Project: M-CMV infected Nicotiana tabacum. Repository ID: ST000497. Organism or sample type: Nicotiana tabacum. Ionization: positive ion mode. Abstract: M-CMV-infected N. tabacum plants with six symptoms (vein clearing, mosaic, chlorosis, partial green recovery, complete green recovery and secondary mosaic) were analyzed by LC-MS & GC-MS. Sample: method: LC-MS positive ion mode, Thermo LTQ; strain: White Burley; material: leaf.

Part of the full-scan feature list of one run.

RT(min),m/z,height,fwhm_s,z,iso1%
4.05,459.2,3.4e5,3,1,24
4.05,481.4,1.8e5,2,1,27
4.05,246.1,1.3e5,2,-,-
4.06,823.3,5.1e5,2,1,46
4.06,845.5,2.0e5,2,1,50
4.07,822.6,1.9e5,3,-,-
4.07,534.2,8.3e4,3,1,31
4.09,392.2,7.3e4,2,1,29
4.11,181.1,2.1e5,4,-,-
4.11,843.5,1.9e5,2,1,50
4.12,821.3,7.8e5,2,1,47
4.12,838.2,1.4e5,2,1,52
4.12,244.1,1.2e5,2,1,18
4.13,650.3,1.1e5,2,1,36
4.14,96.0,2.6e5,6,-,-
4.16,278.3,7.2e6,2,1,25
4.16,591.2,1.3e5,2,1,44
4.18,294.0,1.3e5,2,1,19
4.18,670.5,8.5e4,3,-,-
4.19,348.1,5.9e5,2,1,16
4.19,353.3,2.0e5,2,1,15
4.21,207.1,7.0e4,2,-,-
4.21,342.2,2.6e5,2,1,19
4.21,209.1,1.5e5,2,1,19
4.21,407.3,1.5e5,2,1,16
4.21,402.2,9.0e4,2,1,23
4.21,226.0,8.4e4,2,-,-
4.23,212.1,1.2e6,2,1,22
4.23,211.4,1.8e5,2,-,-
4.23,195.2,1.8e5,2,-,-
4.29,450.3,1.2e6,2,1,19
4.29,455.4,5.9e5,2,1,22
4.29,246.3,3.2e5,2,1,16
4.29,954.5,7.6e4,1,1,85
4.30,669.5,7.9e4,2,1,46
4.31,290.4,1.6e5,2,1,23
4.31,318.1,8.4e4,2,1,23
4.33,95.7,2.0e5,5,-,-
4.34,359.3,1.2e5,3,1,33
4.34,488.1,8.2e4,2,1,27
4.34,190.1,7.1e4,2,-,-
4.36,415.3,9.3e4,2,-,-
4.37,372.1,5.4e5,2,1,19
4.37,377.3,9.9e4,2,1,24
4.38,220.2,9.2e4,2,1,23
4.41,823.4,7.0e4,2,1,38
4.44,807.4,2.7e5,3,1,38
4.44,829.5,9.3e4,3,1,43
4.44,502.1,7.1e4,2,1,28
4.47,374.2,1.5e5,2,1,23
4.48,954.5,1.2e5,2,1,74
4.51,96.1,3.6e5,16,-,-
4.51,305.3,8.3e4,2,1,17
4.52,854.4,9.4e4,2,1,53
4.52,347.3,9.2e4,2,1,36
4.52,859.6,8.7e4,2,-,-
4.52,325.4,7.9e4,2,1,22
4.54,403.3,1.5e5,2,1,26
4.56,374.2,4.5e5,2,1,21
4.56,379.3,1.4e5,2,1,16
4.56,823.4,2.4e5,2,1,44
4.56,477.5,2.2e5,2,1,28
4.56,455.1,8.2e4,2,-,-
4.56,845.6,7.6e4,2,1,40
4.57,470.3,2.1e6,2,1,25
4.57,475.3,5.8e5,2,1,26
4.57,453.3,7.7e4,2,-,-
4.57,394.3,2.6e5,2,1,24
4.57,399.4,1.1e5,2,1,21
4.60,293.3,1.4e5,2,1,17
4.60,288.1,1.7e5,2,1,22
4.61,805.4,3.2e5,2,1,37
4.61,372.1,1.2e5,2,-,-
4.61,199.1,1.1e5,3,-,-
4.61,827.6,7.5e4,2,1,44
4.62,210.2,2.6e5,2,1,16
4.62,232.2,9.6e4,2,-,-
4.62,226.1,8.0e6,2,1,27
4.62,209.2,8.9e5,2,-,-
4.62,208.2,5.5e5,2,-,-
4.62,231.1,2.9e5,2,-,-
4.63,225.3,6.4e5,3,-,-
4.63,207.3,8.5e4,2,-,-
4.64,490.2,8.0e5,2,1,25
4.64,495.3,1.4e5,2,1,25
4.64,390.1,9.0e4,2,-,-
4.66,697.6,3.0e5,2,1,37
4.66,692.4,2.9e5,2,1,35
4.66,502.1,2.5e5,3,1,31
4.66,507.5,1.4e5,2,1,35
4.67,314.3,2.1e5,2,-,-
4.67,331.1,1.8e5,2,-,-
4.67,332.1,1.1e5,2,-,-
4.67,315.3,8.9e4,2,-,-
4.67,336.4,7.7e4,2,-,-
4.67,426.4,7.0e4,2,1,33
4.69,436.2,1.0e5,2,1,29
4.70,727.6,7.2e4,3,1,29
4.71,479.4,2.8e5,2,1,23
4.71,474.1,1.2e5,2,1,27
4.73,234.2,7.5e4,2,-,-
4.75,507.5,3.3e5,2,1,28
4.75,502.2,2.9e5,2,1,27
4.75,287.3,7.3e4,3,-,-
4.76,805.4,5.9e5,3,1,44
4.76,827.6,1.2e5,2,1,62
4.76,804.7,9.7e4,3,-,-
4.78,274.4,1.2e6,2,1,17
4.78,479.4,1.0e5,2,1,30
4.79,318.5,3.7e5,2,1,21
4.80,416.2,6.0e5,2,1,22
4.80,421.4,3.1e5,2,1,39
4.80,362.5,8.5e4,2,1,32
4.81,214.3,7.1e4,2,-,-
4.83,346.2,2.8e6,2,1,18
4.83,351.4,7.2e5,2,1,17
4.83,680.2,1.4e5,2,1,18
4.83,293.2,1.1e5,2,1,27
4.83,311.3,9.7e4,2,1,30
4.83,213.1,8.9e4,2,-,-
4.83,96.0,3.2e5,3,-,-
4.83,310.2,2.2e5,2,-,-
4.83,230.4,1.9e5,2,1,14
4.83,158.2,1.2e5,2,-,-
4.83,315.4,1.2e5,2,1,18
4.85,244.2,3.6e5,2,1,21
4.85,266.3,1.1e5,2,1,25
4.85,290.4,7.9e4,2,-,-
4.86,186.3,5.1e5,2,1,16
4.88,228.2,4.7e5,2,1,16
4.88,282.3,2.1e5,2,1,17
4.88,450.2,1.6e5,3,1,23
4.88,95.7,1.5e5,8,-,-
4.88,455.4,7.7e4,3,1,34
4.90,96.8,1.2e6,179,-,-
4.91,377.4,1.5e5,2,1,19
4.91,372.1,1.1e5,3,1,32
4.92,288.4,7.4e4,2,-,-
4.92,287.1,1.4e5,2,-,-
4.92,345.4,1.0e5,2,-,-
4.93,529.5,1.6e5,2,1,21
4.94,393.5,6.1e5,3,1,24
4.94,388.1,1.9e5,3,1,27
4.94,195.2,8.9e4,2,-,-
4.94,303.4,2.3e5,4,-,-
4.94,356.1,1.5e5,3,-,-
4.94,291.3,1.3e5,3,1,23
4.94,197.1,1.1e5,3,-,-
4.95,348.2,5.3e5,2,1,20
4.95,404.1,4.7e5,2,1,23
4.95,353.4,2.2e5,2,-,-
4.95,409.3,7.6e4,2,1,23
4.96,225.2,4.0e5,2,1,18
4.96,387.9,2.2e5,2,-,-
4.96,354.3,1.0e5,2,-,-
4.97,302.5,5.6e5,1,-,-
4.97,346.5,1.7e5,2,1,39
4.97,401.4,7.0e4,2,-,-
4.99,507.4,1.5e5,2,1,31
4.99,502.2,1.4e5,2,1,25
5.00,316.5,8.0e4,2,-,-
5.01,996.3,1.2e5,2,1,61
5.01,345.4,8.7e4,4,-,-
5.02,287.3,8.0e4,4,-,-
5.04,356.1,4.2e5,3,1,21
5.04,361.4,2.9e5,3,1,27
5.04,318.4,9.9e4,2,1,27
5.04,311.3,1.9e5,2,-,-
5.05,330.5,6.2e5,1,1,21
5.05,374.6,1.4e5,2,1,32
5.05,284.5,8.1e4,1,-,-
5.05,585.6,7.6e4,2,1,30
5.06,421.4,1.4e5,2,1,29
5.06,416.3,1.1e5,2,-,-
5.06,328.3,2.0e5,2,1,34
5.06,333.4,7.9e4,3,1,26
5.06,432.1,7.0e4,2,-,-
5.08,275.2,1.1e5,2,1,23
5.09,631.5,1.6e5,3,1,29
5.09,626.2,1.3e5,3,1,30
5.10,609.5,7.1e4,3,1,27
5.11,343.3,1.2e5,2,1,32
5.12,358.6,1.3e5,2,-,-
5.12,332.1,4.0e5,2,1,23
5.12,337.3,2.1e5,2,-,-
5.12,287.2,1.3e5,2,-,-
5.13,432.2,2.9e6,2,1,25
5.13,437.5,5.5e5,2,1,26
5.13,431.6,3.4e5,3,-,-
5.13,851.1,2.9e5,1,1,43
5.13,845.9,2.0e5,1,1,51
5.13,248.1,1.1e5,2,-,-
5.13,415.3,8.7e4,2,-,-
5.14,303.3,3.7e5,2,1,29
5.14,343.4,2.3e5,1,1,28
5.14,305.3,1.8e5,2,1,27
5.14,652.3,1.2e5,2,1,40
5.14,657.5,8.2e4,2,1,51
5.15,338.1,1.3e5,2,1,28
5.16,640.2,9.1e5,2,1,31
5.16,645.5,8.4e5,2,1,32
5.16,423.5,9.5e4,2,-,-
5.18,287.3,1.1e5,2,-,-
5.18,328.2,1.1e5,2,-,-
5.20,294.2,7.7e4,2,-,-
5.21,687.5,2.7e5,2,1,29
5.21,370.2,1.2e5,2,1,25
5.21,244.1,9.7e4,3,1,27
5.21,682.3,7.3e4,3,-,-
5.21,407.5,7.0e4,3,1,33
5.21,591.5,3.0e5,1,1,52
5.22,95.5,7.2e4,4,-,-
5.23,654.2,1.5e6,2,1,30
5.23,659.5,1.2e6,2,1,30
5.23,374.2,7.2e4,2,-,-
5.23,727.1,8.1e4,2,1,39
5.24,324.4,8.4e6,2,1,24
5.24,346.5,9.9e5,2,1,22
5.24,647.4,6.6e5,1,1,39
5.24,669.4,2.7e5,2,1,44
5.24,646.4,2.4e5,2,-,-
5.24,322.5,1.8e5,2,-,-
5.24,668.4,1.2e5,2,-,-
5.24,645.6,8.4e4,2,-,-
5.25,323.4,1.1e6,2,-,-
5.25,377.2,1.0e5,2,-,-
5.25,296.3,1.7e5,2,1,20
5.26,235.2,9.3e4,2,1,24
5.27,340.3,3.9e5,2,1,22
5.27,701.5,2.6e5,2,1,43
5.27,345.5,1.9e5,4,-,-
5.27,696.4,1.2e5,2,1,42
5.27,671.6,1.7e5,1,1,29
5.27,666.2,7.5e4,2,1,59
5.28,338.5,4.5e5,4,1,32
5.28,249.3,9.8e4,2,1,22
5.29,384.2,7.5e4,4,1,32
5.29,675.5,7.2e4,3,1,45
5.29,360.3,4.1e5,2,1,20
5.29,365.3,1.4e5,2,1,30
5.31,255.3,1.6e6,2,1,19
5.31,277.4,1.5e5,2,-,-
5.32,579.0,6.7e5,3,1,36
5.32,573.7,2.8e5,2,-,-
5.33,279.1,3.3e6,3,1,18
5.33,301.3,6.2e5,3,1,16
5.33,509.5,3.4e5,2,1,32
5.33,504.2,2.4e5,2,1,26
5.33,293.3,1.1e5,2,-,-
5.33,296.0,9.5e4,3,-,-
5.34,289.3,1.6e5,2,-,-
5.34,271.3,1.6e5,2,-,-
5.34,205.2,1.1e5,4,-,-
5.34,578.4,1.1e5,3,-,-
5.34,573.0,9.7e4,2,-,-
5.34,329.4,7.8e4,2,-,-
5.35,871.8,1.5e5,11,-,-
5.36,399.4,1.4e5,1,1,21
5.38,86.9,1.9e5,49,-,-
5.38,404.3,8.5e4,3,1,39
5.39,699.6,1.1e6,2,1,35
5.39,694.4,6.0e5,2,1,27
5.39,767.4,8.7e4,2,1,31
5.39,719.6,8.1e4,1,1,42
5.39,693.7,7.2e4,2,-,-
5.41,559.4,1.9e5,2,1,54
5.41,289.3,2.8e6,2,1,27
5.41,329.4,1.5e6,2,1,21
5.41,635.2,1.1e6,2,1,37
5.41,271.3,9.6e5,2,1,24
5.41,303.3,1.8e5,3,-,-
5.41,577.5,1.0e5,2,-,-
5.42,324.1,8.0e5,2,1,23
5.42,306.1,4.7e5,2,1,23
5.42,323.5,1.3e5,2,-,-
5.43,304.2,8.1e5,2,1,16
5.43,309.3,1.3e5,2,-,-
5.44,872.8,8.2e4,17,-,-
5.44,909.8,7.9e4,3,1,62
5.45,537.6,4.2e5,1,1,21
5.45,532.3,3.4e5,2,1,26
5.46,297.3,1.6e5,3,1,27
5.46,765.7,7.5e4,2,1,47
5.47,701.7,2.0e5,2,1,33
5.47,696.3,1.2e5,2,1,25
5.48,316.2,7.7e4,5,-,-
5.49,289.3,2.2e6,2,1,23
5.49,329.4,1.0e6,2,1,22
5.49,635.2,1.0e6,2,1,37
5.49,271.4,6.7e5,2,1,22
5.49,306.2,5.7e5,2,1,28
5.49,559.6,1.5e5,2,-,-
5.49,303.4,1.0e5,2,-,-
5.49,747.7,9.2e4,2,1,37
5.52,810.8,2.4e5,3,-,-
5.52,654.3,1.6e5,2,1,33
5.52,637.5,8.9e4,2,1,36
5.52,379.2,1.4e5,1,1,35
5.53,677.6,8.9e4,2,1,44
5.54,764.4,9.3e5,3,1,46
5.55,769.8,1.1e6,3,1,44
5.56,763.8,1.3e5,3,-,-
5.57,787.8,9.5e5,7,1,46
5.57,316.2,8.6e4,2,1,25
5.57,677.8,8.3e4,2,-,-
5.61,332.3,1.0e5,2,1,25
5.62,809.8,6.0e5,5,1,52
5.62,835.8,6.6e5,3,1,48
5.65,443.8,7.5e4,2,-,-
5.66,959.8,1.4e6,3,1,51
5.66,954.5,6.8e5,3,1,42
5.66,444.4,9.1e4,3,1,31
5.66,953.7,7.9e4,3,-,-
5.67,536.2,1.5e5,2,1,42
5.68,813.7,1.2e6,9,1,50
5.69,412.3,1.2e5,2,1,29
5.72,835.8,9.7e5,6,1,49
5.72,601.6,1.1e5,2,1,27
5.72,878.9,1.0e5,13,-,-
5.72,900.8,8.9e4,9,-,-
5.72,256.4,2.1e5,2,1,19
5.72,306.2,1.3e5,2,1,17
5.72,289.4,9.1e4,2,1,17
5.76,282.4,1.2e5,2,1,17
5.77,650.6,3.0e5,11,1,48
5.77,903.7,8.1e4,7,-,-
5.78,348.2,1.6e5,2,1,32
5.78,353.5,1.2e5,2,1,21
5.78,672.9,9.5e4,7,1,45
5.78,879.9,8.7e4,14,-,-
5.78,649.9,8.2e4,9,-,-
5.79,601.5,7.3e4,2,1,51
5.86,771.8,3.7e5,3,1,53
5.86,766.4,2.1e5,3,1,49
5.87,877.9,7.5e4,10,-,-
5.91,876.8,1.3e5,10,-,-
5.91,813.2,9.4e4,9,-,-
5.97,837.9,8.5e5,3,1,58
5.97,835.9,7.1e5,5,1,70
5.97,284.4,1.5e5,2,1,15
5.97,823.9,1.3e5,2,1,61
5.97,898.8,1.1e5,2,1,63
5.98,961.9,7.8e4,4,1,54
6.00,792.5,1.8e6,3,1,55
6.00,391.2,3.2e5,2,1,23
6.01,797.8,1.3e6,4,1,47
6.01,815.8,6.3e5,13,1,51
6.01,791.9,3.6e5,2,-,-
6.01,613.7,1.3e5,2,1,57
6.02,388.1,7.1e4,1,1,21
6.04,714.4,3.6e5,3,1,35
6.04,736.9,1.6e5,3,1,43
6.04,376.2,9.3e4,2,1,22
6.05,96.0,9.6e4,3,-,-
6.05,837.1,8.1e4,4,-,-
6.06,837.9,2.4e5,5,1,57
6.08,823.9,2.3e5,4,1,50
6.11,805.7,4.1e6,3,-,-
6.11,412.3,2.0e5,3,-,-
6.11,801.3,1.2e5,2,-,-
6.12,395.3,7.3e6,2,1,24
6.12,805.4,5.1e6,2,-,-
6.12,811.3,2.9e6,2,1,40
6.12,810.5,7.5e5,3,-,-
6.12,417.5,3.6e5,3,1,27
6.12,411.3,1.6e5,2,-,-
6.12,826.8,1.3e5,3,1,44
6.12,808.4,1.1e5,2,-,-
6.12,801.8,5.0e5,8,1,78
6.12,411.9,1.8e5,3,1,29
6.12,714.4,1.5e5,3,1,55
6.12,410.8,1.4e5,3,-,-
6.13,803.9,3.6e5,2,-,-
6.14,650.6,2.5e5,13,1,42
6.15,610.3,1.4e5,3,1,59
6.21,699.7,1.8e5,10,-,-
6.21,96.1,9.2e4,4,-,-
6.22,886.5,8.0e4,10,-,-
6.23,931.8,4.0e5,3,1,53
6.23,926.5,2.2e5,3,1,69
6.23,622.6,1.9e5,6,-,-
6.23,701.6,8.0e4,10,-,-
6.23,912.5,1.6e5,9,-,-
6.23,594.3,6.9e4,3,1,32
6.25,700.7,1.8e5,10,-,-
6.25,767.8,7.0e4,5,-,-
6.26,871.8,2.1e5,7,1,62
6.26,913.6,9.0e4,10,-,-
6.26,623.6,7.9e4,8,-,-
6.26,160.9,7.3e4,10,-,-
6.26,764.4,7.1e4,2,1,50
6.26,768.5,2.7e5,5,1,63
6.26,773.8,1.5e5,5,1,55
6.32,198.9,9.4e4,14,-,-
6.37,96.8,8.6e5,13,-,-
6.37,95.6,7.9e4,9,-,-
6.38,182.0,8.8e4,9,-,-
6.40,195.9,2.2e5,22,1,21
6.47,198.1,7.6e4,34,-,-
6.65,96.2,1.1e5,6,-,-
